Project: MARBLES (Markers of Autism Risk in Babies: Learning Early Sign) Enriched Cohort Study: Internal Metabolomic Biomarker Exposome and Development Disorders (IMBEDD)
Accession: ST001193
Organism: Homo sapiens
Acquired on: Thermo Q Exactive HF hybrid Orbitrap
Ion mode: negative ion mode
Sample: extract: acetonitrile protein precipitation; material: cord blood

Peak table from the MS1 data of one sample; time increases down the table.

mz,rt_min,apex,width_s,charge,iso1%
177.041,3.15,4.0e4,37,-,-
280.909,3.15,3.4e4,17,-,-
449.250,3.15,4.6e4,2,2,59
414.287,3.15,4.1e4,6,-,-
117.166,3.15,2.4e4,3,-,-
317.174,3.15,2.2e4,2,-,-
250.190,3.16,1.2e5,10,1,14
498.263,3.16,1.1e5,3,1,29
493.317,3.16,5.9e4,3,1,26
776.549,3.16,5.3e4,12,-,-
298.247,3.16,4.8e4,5,-,-
381.211,3.16,4.8e4,3,1,33
185.013,3.16,3.9e4,20,-,-
141.986,3.16,1.5e5,5,-,-
117.209,3.16,1.4e5,5,-,-
295.228,3.16,1.0e5,19,-,-
829.583,3.16,8.4e4,29,-,-
468.274,3.16,2.5e4,3,-,-
554.348,3.16,2.3e4,7,-,-
343.228,3.16,2.2e4,2,-,-
345.244,3.16,2.8e5,6,1,26
295.192,3.16,1.2e5,10,1,19
582.379,3.16,1.2e5,22,-,-
421.273,3.16,2.3e4,2,-,-
474.263,3.17,1.7e5,4,1,30
830.595,3.17,7.9e4,20,-,-
316.948,3.17,3.0e4,7,-,-
777.552,3.17,2.3e4,12,-,-
297.244,3.17,2.3e5,7,-,-
135.045,3.17,1.0e5,69,-,-
117.189,3.17,5.1e4,2,-,-
474.759,3.17,2.5e4,3,-,-
522.263,3.17,2.3e4,2,-,-
462.257,3.18,5.9e4,3,-,-
419.257,3.18,4.2e4,2,-,-
117.209,3.19,1.5e5,1,-,-
132.955,3.19,4.4e4,22,-,-
441.264,3.19,3.4e4,8,-,-
303.233,3.19,2.6e4,7,-,-
118.931,3.19,3.7e4,28,-,-
424.220,3.19,5.8e4,4,-,-
462.759,3.19,3.3e4,2,-,-
375.241,3.19,3.0e4,4,-,-
117.232,3.20,4.5e4,1,-,-
328.232,3.20,5.3e5,5,1,21
518.250,3.20,5.4e4,4,1,33
341.234,3.20,3.2e4,7,-,-
141.017,3.21,5.6e5,82,-,-
117.209,3.21,1.6e5,1,-,-
374.238,3.21,1.3e5,5,-,-
117.230,3.21,7.1e4,2,-,-
396.220,3.21,4.2e4,4,-,-
774.589,3.21,2.7e4,5,-,-
313.079,3.21,9.1e4,4,-,-
853.584,3.21,3.3e4,5,-,-
491.302,3.22,4.5e4,3,1,25
117.216,3.22,3.2e4,2,-,-
117.189,3.22,5.6e4,2,-,-
359.085,3.22,3.0e4,5,-,-
142.020,3.22,3.0e4,12,-,-
119.046,3.23,2.6e4,5,-,-
842.596,3.23,2.5e4,6,-,-
141.986,3.23,1.2e5,2,-,-
117.205,3.23,3.2e4,3,-,-
246.075,3.23,2.5e4,2,-,-
157.006,3.23,2.3e4,8,-,-
802.564,3.23,3.6e5,50,-,-
851.569,3.23,9.2e4,12,1,57
319.228,3.23,7.5e4,7,-,-
773.585,3.23,4.9e4,17,-,-
313.239,3.23,4.6e4,5,1,29
239.086,3.23,4.1e4,20,-,-
818.595,3.23,2.8e4,7,-,-
321.174,3.23,2.7e4,4,-,-
878.596,3.23,2.7e4,8,1,76
245.067,3.23,2.5e4,3,-,-
826.564,3.24,4.3e5,50,-,-
271.192,3.24,2.4e5,11,1,16
536.300,3.24,5.9e4,10,1,30
453.289,3.24,4.2e4,16,-,-
746.556,3.24,4.2e4,12,-,-
868.612,3.24,3.0e4,3,-,-
857.615,3.24,2.7e4,4,-,-
824.548,3.24,2.6e4,3,-,-
453.297,3.24,2.4e4,12,-,-
145.062,3.24,2.3e4,3,-,-
747.569,3.24,6.3e4,18,1,45
474.880,3.24,3.2e4,4,-,-
280.237,3.24,3.0e4,24,-,-
117.216,3.24,2.5e4,6,-,-
561.381,3.24,2.5e4,2,-,-
476.877,3.24,2.4e4,4,-,-
117.209,3.25,1.7e5,4,-,-
117.187,3.25,5.7e4,2,-,-
276.205,3.25,4.3e4,5,-,-
468.829,3.25,3.2e4,7,-,-
586.316,3.25,2.1e5,5,-,-
117.208,3.25,1.1e5,1,-,-
117.186,3.25,2.7e4,2,-,-
463.265,3.26,3.6e4,3,-,-
